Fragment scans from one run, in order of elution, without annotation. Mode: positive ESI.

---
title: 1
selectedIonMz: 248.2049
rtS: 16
mz: [118.0845, 131.1275, 114.1004, 119.0877]
intensity: [1.00, 0.14, 0.12, 0.05]

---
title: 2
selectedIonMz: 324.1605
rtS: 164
mz: [272.1338, 213.1163, 110.0702, 200.1501, 271.1461, 195.0717, 152.0572, 244.1430, 214.1204, 140.0750, 213.0844, 178.0955, 157.1114, 120.0807, 116.0681, 183.1462, 199.0720, 273.1371, 115.0891, 212.1128, 245.1638, 143.0813, 255.0976, 240.1713, 262.0597, 84.0426, 186.9994, 112.0849, 189.0906, 228.1056, 192.1016, 207.0757, 221.0913, 183.0417, 211.1062, 312.1664]
intensity: [1.00, 0.28, 0.17, 0.17, 0.14, 0.14, 0.14, 0.13, 0.13, 0.12, 0.12, 0.11, 0.10, 0.10, 0.09, 0.08, 0.08, 0.08, 0.08, 0.08, 0.08, 0.07, 0.07, 0.07, 0.07, 0.07, 0.07, 0.06, 0.06, 0.06, 0.06, 0.06, 0.06, 0.06, 0.06, 0.06]

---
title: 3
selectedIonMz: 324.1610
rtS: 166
mz: [272.1341, 183.1250, 200.1491, 112.0862, 213.0872, 273.1397, 227.1114, 229.1555, 255.1081, 120.0786, 169.0879, 183.1492, 116.0700, 271.1505, 157.1037, 213.1251, 182.0412, 254.1241, 123.0622, 212.1011, 245.1509, 130.0592, 289.1646, 185.0938, 292.1698, 129.1041, 174.1335, 110.0738, 195.0784, 131.0185, 155.0850, 141.1021]
intensity: [1.00, 0.09, 0.09, 0.08, 0.08, 0.08, 0.06, 0.06, 0.06, 0.05, 0.05, 0.05, 0.05, 0.04, 0.04, 0.03, 0.03, 0.03, 0.03, 0.03, 0.02, 0.02, 0.02, 0.02, 0.02, 0.02, 0.02, 0.02, 0.02, 0.02, 0.02, 0.02]

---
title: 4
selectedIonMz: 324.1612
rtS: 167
mz: [272.1346, 200.1494, 213.0873, 183.1470, 273.1374, 120.0832, 157.1074, 213.1222, 255.1102, 183.1205, 112.0863, 210.0840, 244.1412, 271.1518, 129.1037, 229.1532, 214.0853, 227.1082, 223.1040, 274.1367, 250.1203, 185.0898, 245.1537, 195.0775, 125.0695, 130.0841, 201.1507, 184.1515, 311.1810, 140.0813, 310.1469, 184.1149, 212.1037, 296.1243, 211.1491, 254.1223]
intensity: [1.00, 0.19, 0.08, 0.07, 0.06, 0.06, 0.05, 0.05, 0.05, 0.05, 0.05, 0.04, 0.04, 0.04, 0.04, 0.03, 0.03, 0.03, 0.03, 0.03, 0.03, 0.03, 0.03, 0.02, 0.02, 0.02, 0.02, 0.02, 0.02, 0.02, 0.02, 0.02, 0.02, 0.02, 0.02, 0.02]

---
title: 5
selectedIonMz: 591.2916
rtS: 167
mz: [332.1435, 591.2925, 251.1478, 185.0914, 223.1545, 333.1462, 235.0903, 110.0723, 252.1540, 410.1679, 431.2056, 371.1533, 334.1481, 157.0952, 379.2079, 199.1082, 226.1248, 474.2447, 257.1639, 314.1338, 227.0990, 501.2306, 111.0721, 186.0939, 148.0623, 428.1839, 361.1966, 472.2408, 242.1133, 424.7228, 400.1783, 372.1590, 507.3120, 201.1228, 229.1609, 362.1783]
intensity: [1.00, 0.30, 0.22, 0.20, 0.19, 0.19, 0.18, 0.15, 0.06, 0.05, 0.05, 0.05, 0.05, 0.04, 0.04, 0.04, 0.04, 0.04, 0.04, 0.04, 0.04, 0.04, 0.04, 0.04, 0.03, 0.03, 0.03, 0.03, 0.03, 0.03, 0.03, 0.03, 0.03, 0.03, 0.03, 0.03]

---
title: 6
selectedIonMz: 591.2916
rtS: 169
mz: [332.1429, 223.1524, 251.1480, 185.0914, 591.2938, 333.1451, 110.0717, 235.0909, 314.1333, 148.0591, 252.1498, 379.2056, 157.0966, 424.7145, 361.1978, 583.2737, 517.7676, 572.3075, 116.0680, 186.0971, 138.0668, 240.1313, 187.0993, 315.1313, 236.0990, 472.2348, 178.1350]
intensity: [1.00, 0.32, 0.21, 0.19, 0.19, 0.15, 0.14, 0.13, 0.10, 0.09, 0.08, 0.06, 0.05, 0.05, 0.04, 0.04, 0.04, 0.03, 0.03, 0.03, 0.03, 0.02, 0.02, 0.02, 0.02, 0.02, 0.02]

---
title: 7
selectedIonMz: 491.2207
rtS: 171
mz: [229.1519, 175.0881, 127.0856, 129.1000, 203.0825, 182.0445, 263.0643, 245.0743, 277.0796, 422.2045, 294.1063, 276.0983, 246.0405, 230.1522, 177.0904, 227.0611, 427.2274, 242.1820, 183.0465, 155.0840, 185.0912, 318.1253, 128.0800, 101.0690, 426.2138, 468.2508, 405.1794, 213.0835, 261.0897, 358.1562, 84.0787, 244.0631, 233.0946, 212.1028, 240.1292, 167.0885]
intensity: [1.00, 0.70, 0.52, 0.28, 0.24, 0.18, 0.17, 0.15, 0.11, 0.11, 0.09, 0.09, 0.09, 0.07, 0.06, 0.06, 0.06, 0.06, 0.06, 0.05, 0.05, 0.05, 0.05, 0.05, 0.05, 0.05, 0.05, 0.05, 0.05, 0.05, 0.05, 0.05, 0.04, 0.04, 0.04, 0.04]

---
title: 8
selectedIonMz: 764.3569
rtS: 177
mz: [260.1229, 764.3622, 261.1251, 692.8466, 244.1264, 86.0581, 365.2001, 187.1066, 173.0441, 546.2882, 166.0596, 112.0544, 444.1644, 230.1512, 162.0597, 262.1275, 286.1346, 235.1027, 353.1480, 373.1931, 630.2482, 408.1932, 418.1844, 614.1752, 652.3126, 171.0697, 620.7997, 636.2231, 389.2549, 522.2024, 449.2254, 522.2638, 335.1470, 322.6708, 274.1299, 426.2505]
intensity: [1.00, 0.78, 0.19, 0.10, 0.10, 0.07, 0.07, 0.07, 0.07, 0.07, 0.06, 0.06, 0.06, 0.06, 0.06, 0.06, 0.06, 0.06, 0.06, 0.06, 0.06, 0.06, 0.06, 0.06, 0.06, 0.05, 0.05, 0.05, 0.05, 0.05, 0.05, 0.05, 0.05, 0.05, 0.05, 0.05]

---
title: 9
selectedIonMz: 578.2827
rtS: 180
mz: [229.1548, 312.1896, 185.0936, 230.1548, 358.1727, 350.1363, 181.0973, 143.0785, 242.1115, 203.0992, 514.2885, 268.1335, 136.0732, 157.0941, 259.0689, 217.0833, 376.1843, 153.1024, 301.1481, 167.0836, 198.1264, 332.1256, 227.0643, 224.1001, 313.1966, 129.1006, 411.2482, 257.1629, 127.0815, 262.1218, 187.1035, 339.1604, 295.1650, 263.1388, 413.1746, 144.1179]
intensity: [1.00, 0.34, 0.28, 0.22, 0.22, 0.22, 0.18, 0.17, 0.16, 0.16, 0.15, 0.15, 0.15, 0.14, 0.14, 0.13, 0.13, 0.12, 0.12, 0.11, 0.11, 0.11, 0.10, 0.10, 0.10, 0.10, 0.09, 0.09, 0.09, 0.09, 0.09, 0.08, 0.08, 0.08, 0.08, 0.08]

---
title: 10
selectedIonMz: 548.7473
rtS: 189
mz: [229.1523, 369.1431, 241.0817, 230.1537, 483.1833, 183.1485, 261.1194, 243.1062, 258.1065, 228.1338, 116.0676, 245.0726, 240.0960, 484.1769, 500.2056, 229.1199, 195.0726, 372.1524, 361.1713, 376.1864, 244.1313, 244.0996, 156.0740, 231.1140, 226.0732, 86.0944, 217.0811, 449.1279, 234.1295, 239.0115, 286.1639, 430.1676, 501.2068, 326.1642, 141.0635, 240.1382]
intensity: [1.00, 0.20, 0.18, 0.15, 0.14, 0.13, 0.12, 0.12, 0.11, 0.10, 0.09, 0.09, 0.09, 0.09, 0.09, 0.08, 0.08, 0.08, 0.07, 0.07, 0.07, 0.07, 0.06, 0.06, 0.06, 0.06, 0.06, 0.05, 0.05, 0.05, 0.05, 0.05, 0.05, 0.05, 0.05, 0.05]

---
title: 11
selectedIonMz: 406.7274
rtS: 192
mz: [217.1151, 183.1461, 186.0861, 285.1507, 211.1425, 158.0910, 226.1144, 155.1175, 203.1184, 312.1866, 199.1081, 294.1789, 218.1214, 268.1595, 268.1258, 136.0729, 215.1360, 240.1331, 300.1470, 296.1552, 305.1743, 313.1897, 231.1139, 241.1346, 181.0924, 201.0919, 206.0749, 262.1434, 227.1586, 156.0735, 230.1477, 244.1565, 228.1143, 327.1346, 184.1527, 207.1110]
intensity: [1.00, 0.54, 0.45, 0.40, 0.35, 0.32, 0.29, 0.25, 0.23, 0.19, 0.19, 0.16, 0.14, 0.14, 0.12, 0.12, 0.11, 0.10, 0.09, 0.08, 0.07, 0.07, 0.07, 0.07, 0.07, 0.07, 0.07, 0.07, 0.06, 0.06, 0.06, 0.06, 0.06, 0.06, 0.06, 0.06]

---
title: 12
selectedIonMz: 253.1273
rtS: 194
mz: [122.0225, 152.0317, 108.0428, 148.0770, 80.0471, 123.0322, 110.0687, 138.0174, 140.0299, 105.0441, 122.0958, 94.0308, 105.0671, 149.0841, 200.0874, 125.0434, 139.0200, 151.0878, 169.0785, 193.1343, 120.0107, 94.0624, 194.0795, 206.0853, 109.0626, 106.0266]
intensity: [1.00, 0.29, 0.28, 0.13, 0.12, 0.11, 0.08, 0.08, 0.08, 0.07, 0.07, 0.06, 0.06, 0.06, 0.06, 0.06, 0.06, 0.06, 0.06, 0.05, 0.05, 0.05, 0.05, 0.05, 0.05, 0.05]

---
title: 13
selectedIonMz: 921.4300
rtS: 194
mz: [331.1621, 591.2737, 428.2157, 592.2780, 921.4359, 332.1580, 478.1891, 412.1920, 189.0880, 214.1543, 383.1901, 494.2303, 432.2122, 234.1108, 329.1827, 904.3975, 313.1447, 411.1813, 229.1635, 527.2378, 575.2452, 919.1808, 573.2543, 423.2193, 888.0902, 430.1880, 593.2797, 795.8682, 431.2690, 463.2166, 415.2196, 560.2227, 564.2707, 295.1268, 520.2243, 528.2630]
intensity: [1.00, 0.38, 0.20, 0.19, 0.19, 0.13, 0.11, 0.11, 0.11, 0.11, 0.10, 0.09, 0.08, 0.08, 0.08, 0.08, 0.08, 0.08, 0.07, 0.07, 0.07, 0.07, 0.07, 0.06, 0.06, 0.06, 0.06, 0.06, 0.06, 0.06, 0.06, 0.06, 0.06, 0.06, 0.06, 0.06]

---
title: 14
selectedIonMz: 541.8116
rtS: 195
mz: [244.1255, 245.1306, 147.0742, 227.1005, 136.0741, 216.1312, 229.1513, 265.1048, 296.1750, 314.1259, 187.1066, 130.0518, 198.1274, 298.1327, 213.1166, 189.0868, 301.0639, 283.1046, 530.2798, 216.0914, 248.0590, 203.1111, 175.0848, 156.0692, 410.2447, 117.0635, 129.0987, 215.1303, 218.1046, 393.2842, 286.1432, 370.2515, 133.0339, 354.1471, 439.2083, 155.0789]
intensity: [1.00, 0.20, 0.18, 0.10, 0.08, 0.07, 0.06, 0.06, 0.06, 0.05, 0.05, 0.05, 0.05, 0.05, 0.04, 0.04, 0.04, 0.04, 0.04, 0.04, 0.04, 0.04, 0.04, 0.04, 0.04, 0.04, 0.04, 0.04, 0.04, 0.04, 0.04, 0.04, 0.03, 0.03, 0.03, 0.03]

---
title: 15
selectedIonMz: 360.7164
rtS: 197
mz: [229.1501, 230.1511, 256.1616, 279.1313, 213.1201, 311.2016, 129.0979, 270.1787, 104.0501, 356.1409, 136.0740, 329.2151, 212.1377, 86.0963, 130.0897, 217.1328, 182.0878, 214.1215, 84.0776, 181.0912, 209.1306, 302.1421, 111.0922, 145.1203, 183.1483, 280.1321, 281.1796, 261.1172, 254.1536, 84.0419, 120.0786, 213.1552, 130.0668, 182.1242, 353.2075, 184.0943]
intensity: [1.00, 0.38, 0.33, 0.26, 0.24, 0.23, 0.18, 0.17, 0.15, 0.14, 0.13, 0.13, 0.13, 0.13, 0.11, 0.10, 0.10, 0.08, 0.08, 0.08, 0.08, 0.07, 0.07, 0.07, 0.07, 0.07, 0.07, 0.07, 0.07, 0.07, 0.06, 0.06, 0.06, 0.06, 0.06, 0.06]

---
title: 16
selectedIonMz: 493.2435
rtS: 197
mz: [263.1374, 229.1159, 264.1404, 324.1532, 217.0786, 219.1284, 201.1207, 279.1302, 189.0837, 185.0892, 129.1011, 296.1192, 244.1307, 227.0921, 87.0547, 227.1126, 437.2362, 120.0814, 102.0512, 183.1484, 315.1648, 126.0512, 228.1318, 376.6883, 428.2495, 333.1537, 409.2380, 317.6598, 108.0550, 270.1415, 217.1170, 243.1334, 159.0903, 175.0896, 213.1631, 199.0717]
intensity: [1.00, 0.19, 0.16, 0.16, 0.15, 0.13, 0.12, 0.10, 0.10, 0.09, 0.09, 0.09, 0.07, 0.07, 0.06, 0.06, 0.06, 0.06, 0.05, 0.05, 0.05, 0.05, 0.05, 0.05, 0.05, 0.04, 0.04, 0.04, 0.04, 0.04, 0.04, 0.04, 0.04, 0.04, 0.04, 0.04]

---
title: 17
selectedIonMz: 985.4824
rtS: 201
mz: [985.4786, 769.4039, 770.4025, 653.3179, 522.2167, 324.1540, 767.3531, 523.2181, 635.3051, 654.3014, 868.4185, 540.2164, 749.3358, 768.3806, 753.3772, 950.4553, 244.1262, 446.2524, 455.2393, 199.0710, 551.2787, 187.0667, 242.1089, 672.3547, 501.2257, 608.2953, 655.3217, 315.1881, 489.2955, 245.1034, 931.3874, 284.1433, 502.2260, 675.2375, 262.1179, 822.3946]
intensity: [1.00, 0.32, 0.28, 0.14, 0.10, 0.09, 0.09, 0.07, 0.07, 0.06, 0.06, 0.06, 0.05, 0.05, 0.05, 0.05, 0.05, 0.04, 0.04, 0.04, 0.04, 0.04, 0.04, 0.03, 0.03, 0.03, 0.03, 0.03, 0.03, 0.03, 0.03, 0.03, 0.03, 0.03, 0.03, 0.03]

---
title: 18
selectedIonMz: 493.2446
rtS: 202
mz: [263.1366, 201.1204, 264.1403, 324.1528, 227.1001, 219.1318, 437.2371, 199.0684, 118.0846, 279.1289, 189.0828, 166.0838, 171.0735, 229.1162, 340.1856, 217.0775, 173.1281, 216.0992, 203.1013, 296.1246, 126.0541, 116.0702, 409.2406, 315.1644, 195.1066, 181.0570, 265.1414, 341.1799, 129.0990, 102.0529, 325.1565, 120.0795, 438.2409, 250.1168, 215.1373, 376.2024]
intensity: [1.00, 0.20, 0.17, 0.17, 0.15, 0.15, 0.10, 0.09, 0.08, 0.07, 0.07, 0.06, 0.06, 0.06, 0.05, 0.05, 0.05, 0.05, 0.04, 0.04, 0.04, 0.04, 0.04, 0.04, 0.03, 0.03, 0.03, 0.03, 0.03, 0.03, 0.03, 0.03, 0.03, 0.03, 0.03, 0.03]

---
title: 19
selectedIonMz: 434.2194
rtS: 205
mz: [263.1367, 129.1011, 264.1351, 355.1599, 120.0777, 217.1303, 166.0884, 110.0748, 199.0722, 166.0627, 86.0959, 181.0595, 84.0781, 221.1304, 207.1496, 251.1500, 195.0743, 337.1525, 103.0566, 225.1292, 351.2482, 205.1208, 181.0980, 231.1131, 356.1677, 187.1127, 227.1174, 303.0676, 415.1915, 235.1186, 282.9326, 244.1600, 401.1898, 226.1142, 382.1830, 147.0768]
intensity: [1.00, 0.29, 0.16, 0.13, 0.12, 0.09, 0.08, 0.07, 0.07, 0.06, 0.05, 0.05, 0.05, 0.05, 0.05, 0.04, 0.04, 0.04, 0.04, 0.04, 0.04, 0.03, 0.03, 0.03, 0.03, 0.03, 0.03, 0.03, 0.03, 0.03, 0.03, 0.03, 0.03, 0.03, 0.03, 0.03]

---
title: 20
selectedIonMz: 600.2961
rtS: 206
mz: [244.1298, 243.1079, 243.1304, 132.0774, 390.1756, 244.0935, 215.1403, 356.2160, 358.1356, 228.1337, 567.2946, 341.1092, 226.0790, 245.1067, 471.2140, 215.1164, 86.0984, 391.2029, 120.0802, 359.1245, 147.0722, 216.1437, 185.1655, 229.1212, 359.2396, 203.0981, 231.0926, 173.0916, 245.1818, 364.2101, 263.1276, 217.1174, 455.2853, 527.2921, 558.2937, 536.2162]
intensity: [1.00, 0.61, 0.37, 0.30, 0.29, 0.28, 0.27, 0.26, 0.23, 0.22, 0.20, 0.17, 0.17, 0.16, 0.16, 0.15, 0.14, 0.14, 0.13, 0.11, 0.11, 0.10, 0.10, 0.10, 0.10, 0.09, 0.09, 0.09, 0.09, 0.09, 0.09, 0.08, 0.08, 0.08, 0.08, 0.07]

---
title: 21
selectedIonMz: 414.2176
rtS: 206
mz: [120.0803, 129.1004, 244.1260, 267.1472, 226.1167, 331.1554, 263.1371, 197.1265, 227.1171, 313.1463, 155.0825, 136.0769, 121.0814, 208.0984, 241.1243, 286.1427, 157.0580, 223.1510, 116.0666, 198.1194, 166.0578, 130.1069, 264.1421, 110.0710, 217.0840, 237.1459, 260.2022, 341.1476, 314.1985, 202.1066, 273.1360, 102.0542, 203.1361, 389.1657, 268.1526, 339.1984]
intensity: [1.00, 0.57, 0.29, 0.16, 0.16, 0.14, 0.11, 0.10, 0.10, 0.10, 0.09, 0.09, 0.08, 0.08, 0.07, 0.07, 0.07, 0.07, 0.07, 0.07, 0.07, 0.06, 0.06, 0.06, 0.06, 0.05, 0.05, 0.05, 0.05, 0.05, 0.05, 0.05, 0.05, 0.05, 0.05, 0.05]

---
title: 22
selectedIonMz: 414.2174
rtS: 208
mz: [120.0791, 129.1010, 244.1273, 263.1360, 226.1148, 331.1586, 267.1462, 121.0835, 235.1179, 313.1487, 116.0707, 181.0598, 198.1266, 84.0476, 225.1179, 84.0799, 357.2128, 217.0775, 264.1470, 226.1505, 251.1483, 223.1541, 147.1132, 268.1510, 281.0898, 207.1123, 197.1281, 157.0565, 332.1505, 110.0695, 155.0780, 103.0510, 331.2350, 117.0699, 127.0888, 172.0539]
intensity: [1.00, 0.28, 0.23, 0.15, 0.14, 0.13, 0.12, 0.12, 0.07, 0.07, 0.06, 0.06, 0.05, 0.04, 0.04, 0.04, 0.04, 0.04, 0.04, 0.03, 0.03, 0.03, 0.03, 0.03, 0.03, 0.03, 0.03, 0.03, 0.03, 0.03, 0.03, 0.03, 0.03, 0.03, 0.03, 0.03]

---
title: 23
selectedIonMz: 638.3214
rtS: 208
mz: [244.1285, 413.2371, 201.1223, 120.0770, 395.2251, 242.1485, 147.0706, 102.0552, 631.9800, 316.1848, 317.1833, 240.1391, 245.0877, 261.1369, 243.1060, 231.0975, 440.2555, 173.1268, 229.1540, 258.1429, 279.1432, 103.0375, 461.2346, 472.2415, 339.2076, 153.1035, 229.1112, 217.1164, 110.0720, 383.1565, 129.1033, 231.1698, 426.6722, 243.1464, 245.1297, 257.1142]
intensity: [1.00, 0.20, 0.20, 0.18, 0.16, 0.14, 0.13, 0.10, 0.10, 0.10, 0.10, 0.10, 0.09, 0.09, 0.09, 0.09, 0.09, 0.08, 0.08, 0.08, 0.07, 0.07, 0.07, 0.07, 0.07, 0.06, 0.06, 0.06, 0.06, 0.06, 0.06, 0.06, 0.06, 0.06, 0.06, 0.06]

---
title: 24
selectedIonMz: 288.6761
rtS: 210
mz: [110.0708, 223.1535, 178.1330, 251.1487, 116.0693, 155.0890, 224.1567, 252.1469, 150.1251, 215.1167, 146.0923, 209.1384, 221.1485, 214.1292, 192.1154, 271.0395, 88.0195, 212.1260, 117.0610, 153.1053, 195.0316, 231.1115, 177.0917, 115.0804, 123.0938, 138.0665]
intensity: [1.00, 0.44, 0.39, 0.31, 0.13, 0.11, 0.09, 0.07, 0.07, 0.07, 0.07, 0.07, 0.07, 0.06, 0.06, 0.06, 0.06, 0.06, 0.05, 0.05, 0.05, 0.05, 0.05, 0.05, 0.05, 0.05]

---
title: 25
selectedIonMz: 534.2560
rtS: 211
mz: [263.1371, 185.0944, 245.0725, 215.1358, 203.1013, 251.1480, 195.0696, 400.1985, 401.1986, 102.0563, 184.1066, 140.0704, 213.0775, 244.1243, 374.1197, 242.1531, 457.1560, 243.1338, 202.1172, 264.1385, 157.0959, 86.0938, 227.0624, 230.1090, 513.2888, 456.1700, 494.2654, 201.1184, 358.1639, 199.0786, 197.1258, 110.0720, 499.7780, 329.1723, 235.1099, 168.0629]
intensity: [1.00, 0.45, 0.43, 0.33, 0.25, 0.24, 0.22, 0.20, 0.17, 0.16, 0.16, 0.16, 0.15, 0.15, 0.15, 0.14, 0.14, 0.14, 0.14, 0.14, 0.14, 0.13, 0.13, 0.12, 0.12, 0.12, 0.12, 0.11, 0.11, 0.11, 0.11, 0.11, 0.10, 0.10, 0.10, 0.09]

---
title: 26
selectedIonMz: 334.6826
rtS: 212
mz: [201.1219, 212.1025, 229.1544, 167.0820, 309.1441, 184.1090, 239.1416, 195.0766, 229.1161, 156.1027, 183.1494, 125.0682, 264.1312, 211.1098, 230.1620, 202.1247, 86.0952, 166.0845, 201.0795, 141.1010, 196.0618, 326.1869, 213.1033, 240.1407, 132.1001, 185.1138, 308.1603, 177.1224, 136.0789, 170.0569, 229.0584, 137.0959, 267.1228, 120.0780, 129.0968, 206.9701]
intensity: [1.00, 0.60, 0.57, 0.27, 0.22, 0.18, 0.15, 0.15, 0.14, 0.12, 0.12, 0.11, 0.11, 0.10, 0.08, 0.08, 0.07, 0.07, 0.06, 0.06, 0.06, 0.06, 0.05, 0.05, 0.05, 0.05, 0.05, 0.04, 0.04, 0.04, 0.04, 0.04, 0.04, 0.04, 0.04, 0.04]

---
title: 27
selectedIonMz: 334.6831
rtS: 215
mz: [201.1205, 212.1003, 229.1513, 167.0796, 156.0998, 195.0753, 184.1055, 309.1429, 125.0691, 202.1246, 141.1024, 264.1287, 86.0948, 183.1476, 183.1113, 213.0996, 230.1512, 239.1369, 157.1033, 166.0811, 150.0516, 161.0951, 96.0797, 122.0604, 240.1405, 98.0202, 229.1167, 214.1058, 138.0908, 263.1368, 268.1360, 326.1718, 132.0962, 113.1037, 115.0848, 267.1333]
intensity: [1.00, 0.62, 0.39, 0.31, 0.25, 0.24, 0.24, 0.18, 0.16, 0.16, 0.15, 0.13, 0.11, 0.11, 0.07, 0.06, 0.06, 0.06, 0.06, 0.06, 0.05, 0.05, 0.05, 0.04, 0.04, 0.04, 0.04, 0.03, 0.03, 0.03, 0.03, 0.03, 0.03, 0.03, 0.03, 0.03]

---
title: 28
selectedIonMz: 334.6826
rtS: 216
mz: [201.1221, 212.1017, 229.1534, 156.1006, 167.0793, 184.1064, 195.0750, 141.1008, 202.1238, 125.0690, 309.1436, 86.0943, 183.1514, 157.1072, 150.0545, 239.1348, 264.1336, 266.1543, 263.1418, 149.0577, 229.1119, 142.0821, 326.1703, 113.1061, 130.0652, 168.0875, 120.0797, 133.0558, 139.0896, 230.1546, 180.9883, 155.1134, 320.0912, 166.0892, 258.1447, 148.1122]
intensity: [1.00, 0.65, 0.52, 0.42, 0.36, 0.32, 0.30, 0.14, 0.14, 0.13, 0.11, 0.11, 0.10, 0.09, 0.08, 0.08, 0.08, 0.06, 0.06, 0.06, 0.06, 0.06, 0.05, 0.05, 0.05, 0.05, 0.04, 0.04, 0.04, 0.04, 0.04, 0.04, 0.04, 0.04, 0.04, 0.04]

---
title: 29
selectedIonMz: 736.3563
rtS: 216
mz: [263.1370, 736.3577, 203.1034, 264.1397, 400.1919, 390.2160, 342.1858, 373.1620, 155.0803, 447.1677, 734.3636, 733.4143, 231.1008, 344.1582, 346.1292, 251.1624, 475.1686, 692.3452, 734.4327, 510.7255, 403.2067, 228.1360, 529.2902, 147.0720, 474.1953, 564.7902, 597.3046, 302.1869, 488.2403, 732.3874, 148.0566, 203.1356, 672.8130, 328.1192, 668.3580, 430.2202]
intensity: [1.00, 0.74, 0.32, 0.22, 0.18, 0.09, 0.08, 0.08, 0.08, 0.07, 0.07, 0.07, 0.07, 0.07, 0.06, 0.06, 0.06, 0.06, 0.06, 0.06, 0.06, 0.05, 0.05, 0.05, 0.05, 0.05, 0.05, 0.05, 0.05, 0.05, 0.05, 0.05, 0.05, 0.05, 0.05, 0.05]

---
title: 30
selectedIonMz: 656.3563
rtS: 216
mz: [427.2553, 243.1669, 428.2493, 244.1263, 245.1100, 292.1288, 582.3373, 136.0747, 275.1003, 421.1705, 217.1187, 116.0711, 422.1664, 212.0996, 143.1185, 213.0845, 654.3848, 226.1178, 189.0836, 214.1470, 313.1920, 239.1279, 325.1903, 148.0621, 625.4230, 471.2365, 294.1666, 487.2719, 240.0894, 315.1128, 525.2784, 304.1736, 472.2737, 481.2820, 468.2370, 423.2461]
intensity: [1.00, 0.44, 0.32, 0.32, 0.20, 0.20, 0.17, 0.15, 0.14, 0.13, 0.12, 0.11, 0.11, 0.09, 0.08, 0.08, 0.08, 0.07, 0.07, 0.07, 0.07, 0.06, 0.06, 0.06, 0.06, 0.05, 0.05, 0.05, 0.05, 0.05, 0.05, 0.05, 0.05, 0.05, 0.05, 0.05]

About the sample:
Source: Mus musculus
Instrument: maXis
Preparation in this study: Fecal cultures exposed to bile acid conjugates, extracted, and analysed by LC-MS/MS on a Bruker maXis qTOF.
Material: fecal culture
Treatment: Gly-conjugated bile acid
Dose: 25 uM
Method: LC-MS maXis
Study: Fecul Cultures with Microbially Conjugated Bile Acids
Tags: Bile acid
